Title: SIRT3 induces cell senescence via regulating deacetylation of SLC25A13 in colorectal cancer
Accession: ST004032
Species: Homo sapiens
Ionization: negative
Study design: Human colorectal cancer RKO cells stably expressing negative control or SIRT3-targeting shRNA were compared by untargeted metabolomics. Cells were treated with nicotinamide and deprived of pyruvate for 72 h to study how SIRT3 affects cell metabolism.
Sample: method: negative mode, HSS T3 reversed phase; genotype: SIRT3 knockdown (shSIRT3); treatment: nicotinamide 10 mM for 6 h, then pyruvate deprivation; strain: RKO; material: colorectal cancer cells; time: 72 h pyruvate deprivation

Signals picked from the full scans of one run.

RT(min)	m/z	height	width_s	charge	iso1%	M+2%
2.97	130.0490	6.8e5	8	-	-	-
2.99	185.0050	6.7e5	21	-	-	-
2.99	638.0620	4.5e5	68	-	-	-
2.99	304.0322	2.9e5	21	-	-	-
2.99	208.9106	2.4e5	17	-	-	-
2.99	172.9525	2.3e5	20	-	-	-
3.01	99.0068	1.1e6	17	-	-	-
3.01	208.0270	4.4e5	15	-	-	-
3.01	347.0294	4.2e5	19	-	-	-
3.01	96.8361	3.6e5	5	-	-	-
3.01	700.9943	3.3e5	58	-	-	-
3.01	635.0316	3.0e5	25	2	49	-
3.01	233.9337	2.4e5	19	-	-	-
3.02	101.0225	1.8e6	5	-	-	-
3.02	96.9582	1.3e6	114	-	-	-
3.02	257.0266	8.1e5	17	1	11	-
3.02	287.9561	5.8e5	17	-	-	-
3.02	156.0648	4.7e5	141	-	-	-
3.02	622.0657	4.3e5	55	1	29	-
3.02	288.9643	3.1e5	17	-	-	-
3.02	550.1445	2.9e5	16	-	-	-
3.04	134.0453	1.6e6	22	-	-	-
3.04	261.9405	9.4e5	20	-	-	-
3.04	656.0716	7.7e5	78	1	20	-
3.04	257.9460	5.8e5	21	-	-	-
3.04	201.9953	5.2e5	21	-	-	-
3.04	604.0546	3.8e5	53	-	-	-
3.04	151.5191	2.8e5	83	-	-	-
3.06	432.1181	3.7e5	14	-	-	-
3.06	660.9878	3.3e5	74	-	-	-
3.06	214.9947	3.3e5	18	-	-	-
3.06	352.0108	3.2e5	8	-	-	-
3.06	605.5907	2.2e5	30	-	-	-
3.06	937.0714	1.6e5	11	2	92	-
3.06	794.0879	1.6e5	19	-	-	-
3.07	130.0490	1.7e6	6	-	-	-
3.07	127.0130	1.4e6	43	-	-	-
3.07	634.0322	9.5e5	47	-	-	-
3.07	174.9762	2.8e5	21	-	-	-
3.07	117.0131	2.5e5	6	-	-	-
3.09	93.0327	1.6e5	9	-	-	-
3.11	361.0875	1.1e6	11	1	14	-
3.11	640.0764	4.0e5	60	-	-	-
3.11	936.0675	2.7e5	11	-	-	-
3.11	173.1165	1.7e5	30	-	-	-
3.12	468.1272	8.2e5	24	-	-	-
3.12	606.5622	1.8e5	43	-	-	-
3.12	690.0230	1.8e5	19	-	-	-
3.14	633.5324	1.0e6	62	1	35	-
3.14	129.0174	8.3e5	29	-	-	-
3.14	144.0647	7.3e5	437	-	-	-
3.14	793.0857	4.5e5	31	-	-	-
3.14	231.0972	4.3e5	17	-	-	-
3.16	174.0755	2.2e5	16	-	-	-
3.16	146.0804	1.6e5	11	-	-	-
3.17	438.1168	1.4e6	43	1	25	-
3.17	78.9571	1.1e6	12	-	-	-
3.17	790.0770	5.1e5	31	-	-	-
3.17	248.9205	2.5e5	50	-	-	-
3.17	104.9261	2.0e5	46	-	-	-
3.17	296.9619	1.7e5	16	-	-	-
3.17	275.0193	1.6e5	5	-	-	-
3.19	121.0275	1.5e6	5	-	-	-
3.19	317.0193	8.1e5	23	-	-	-
3.19	321.0137	6.7e5	29	1	17	9
3.19	936.5702	4.0e5	18	-	-	-
3.19	792.0864	2.8e5	33	-	-	-
3.19	353.0767	2.3e5	9	-	-	-
3.19	654.0568	2.0e5	24	-	-	-
3.19	607.1265	1.7e5	38	-	-	-
3.19	144.0283	1.7e5	26	-	-	-
3.19	469.1303	1.6e5	20	-	-	-
3.21	698.0745	8.2e5	20	1	28	-
3.21	103.9183	7.9e5	19	-	-	-
3.21	275.0087	7.3e5	33	-	-	-
3.21	655.0635	4.0e5	80	-	-	-
3.21	456.0823	3.1e5	11	-	-	-
3.21	365.1009	3.1e5	14	-	-	-
3.21	306.9907	2.5e5	16	-	-	-
3.21	248.0218	2.2e5	17	-	-	-
3.21	410.0762	2.0e5	11	-	-	-
3.21	267.9845	1.9e5	14	-	-	-
3.22	78.9571	9.6e5	6	-	-	-
3.22	88.0385	8.7e5	11	-	-	-
3.22	103.0381	6.5e5	14	-	-	-
3.22	411.0843	5.8e5	14	1	18	-
3.22	360.0973	4.6e5	11	-	-	-
3.22	293.0067	3.6e5	16	-	-	-
3.22	280.0122	3.3e5	22	-	-	-
3.22	164.0560	1.7e5	12	-	-	-
3.24	147.0280	1.0e6	25	-	-	-
3.24	406.1027	7.9e5	13	1	18	-
3.24	363.1057	7.8e5	14	-	-	-
3.24	491.1916	2.9e5	11	-	-	-
3.24	274.0212	2.5e5	18	-	-	-
3.24	90.9904	2.2e5	29	-	-	-
3.24	541.1704	1.9e5	11	-	-	-
3.24	150.0542	1.8e5	21	-	-	-
3.24	355.0731	1.7e5	8	-	-	-
3.26	791.0847	8.1e5	31	-	-	-
3.26	265.9876	7.0e5	14	-	-	-
3.26	698.5753	5.2e5	21	-	-	-
3.26	361.1054	4.4e5	12	-	-	-
3.26	921.1711	1.8e5	14	-	-	-
3.26	402.1082	1.8e5	11	-	-	-
3.26	141.9106	1.7e5	10	-	-	-
3.26	605.5973	1.6e5	33	-	-	-
3.27	130.0854	2.1e6	25	-	-	-
3.27	129.0174	7.9e5	5	-	-	-
3.27	937.0711	1.9e5	8	-	-	-
3.27	113.0589	1.6e5	26	-	-	-
3.27	247.0381	1.6e5	15	-	-	-
3.29	88.0385	8.6e5	5	-	-	-
3.29	473.0718	7.8e5	12	1	28	-
3.29	256.0925	3.1e5	17	-	-	-
3.29	704.9993	1.7e5	16	-	-	-
3.29	392.9437	1.7e5	22	-	-	-
3.31	326.1091	4.4e5	14	-	-	-
3.31	413.0847	3.3e5	17	-	-	-
3.31	337.0429	3.0e5	24	-	-	-
3.32	127.0130	1.7e6	25	-	-	-
3.32	121.0276	1.6e6	10	-	-	-
3.32	78.9571	9.2e5	13	-	-	-
3.32	164.0335	2.4e5	12	-	-	-
3.34	151.0243	1.2e6	21	-	-	-
3.34	103.0381	8.5e5	23	-	-	-
3.34	344.1082	2.3e5	7	-	-	-
3.36	135.0293	1.3e6	35	-	-	-
3.36	343.0979	2.4e5	37	-	-	-
3.37	843.0652	2.9e5	25	-	-	-
3.39	134.0453	1.6e6	19	-	-	-
3.39	392.0734	4.6e5	42	-	-	-
3.39	178.0161	1.8e5	7	-	-	-
3.41	101.0225	1.9e6	30	-	-	-
3.41	123.0069	5.5e5	464	-	-	-
3.41	324.0306	2.5e5	36	-	-	-
3.41	238.0238	1.7e5	14	-	-	-
3.42	248.0527	1.0e6	26	-	-	-
3.42	142.0491	9.3e5	24	-	-	-
3.42	841.0632	6.1e5	22	1	39	-
3.42	370.9927	5.5e5	11	-	-	-
3.42	366.9983	4.5e5	14	-	-	-
3.42	196.0599	4.3e5	17	-	-	-
3.42	506.0611	2.0e5	6	-	-	-
3.42	242.0656	1.6e5	9	-	-	-
3.42	356.9700	1.6e5	13	-	-	-
3.42	275.0874	1.6e5	9	-	-	-
3.44	424.1344	1.8e6	9	1	23	-
3.44	88.0385	1.3e6	14	-	-	-
3.44	523.0509	7.8e5	11	1	48	-
3.44	383.1206	5.3e5	10	1	25	-
3.44	723.0644	4.6e5	11	2	57	-
3.44	212.0548	2.6e5	13	-	-	-
3.44	310.0231	1.8e5	5	-	-	-
3.44	173.0074	1.7e5	39	-	-	-
3.44	236.9282	1.6e5	9	-	-	-
3.44	519.0570	1.6e5	8	-	-	-
3.46	325.9955	1.5e6	13	1	15	36
3.46	424.5665	1.3e6	47	2	37	-
3.46	324.9876	5.0e5	13	-	-	-
3.46	461.0632	3.9e5	10	-	-	-
3.46	315.9666	3.2e5	13	-	-	-
3.46	547.6032	2.6e5	11	-	-	-
3.46	329.9914	2.2e5	8	-	-	-
3.46	198.0367	2.0e5	8	-	-	-
3.46	127.0382	1.8e5	22	-	-	-
3.46	513.0221	1.8e5	9	-	-	-
3.46	242.9408	1.6e5	8	-	-	-
3.47	374.1189	2.1e6	12	1	19	-
3.47	840.0565	4.2e5	14	-	-	-
3.47	141.0174	2.7e5	63	-	-	-
3.47	478.0530	2.0e5	8	-	-	-
3.47	567.0959	1.9e5	17	-	-	-
3.47	755.0645	1.6e5	10	-	-	-
3.49	342.0943	1.7e6	38	-	-	-
3.49	372.1044	2.9e5	65	-	-	-
3.49	872.1223	2.6e5	16	-	-	-
3.49	329.0196	1.9e5	19	-	-	-
3.51	300.0825	3.2e5	12	-	-	-
3.51	314.0093	1.7e5	38	-	-	-
3.52	132.8659	1.4e6	17	-	-	-
3.52	451.0220	3.6e5	36	-	-	-
3.52	257.0879	1.7e5	11	-	-	-
3.52	726.9705	1.6e5	17	-	-	-
3.54	275.9800	2.1e5	4	-	-	-
3.54	122.0309	1.9e5	36	-	-	-
3.56	289.0828	2.8e5	8	-	-	-
3.56	253.0914	2.1e5	13	-	-	-
3.56	425.5693	1.6e5	5	-	-	-
3.56	449.0250	1.6e5	15	-	-	-
3.56	709.9918	1.6e5	13	-	-	-
3.57	215.8669	3.5e5	20	-	-	-
3.57	727.9776	2.0e5	6	-	-	-
3.59	197.8063	1.5e6	17	-	-	-
3.59	103.9183	8.3e5	22	-	-	-
3.59	187.9401	2.8e5	56	-	-	-
3.59	236.0316	1.8e5	8	-	-	-
3.59	201.8005	1.7e5	16	-	-	-
3.61	78.9571	8.2e5	8	-	-	-
3.61	707.9977	4.1e5	34	-	-	-
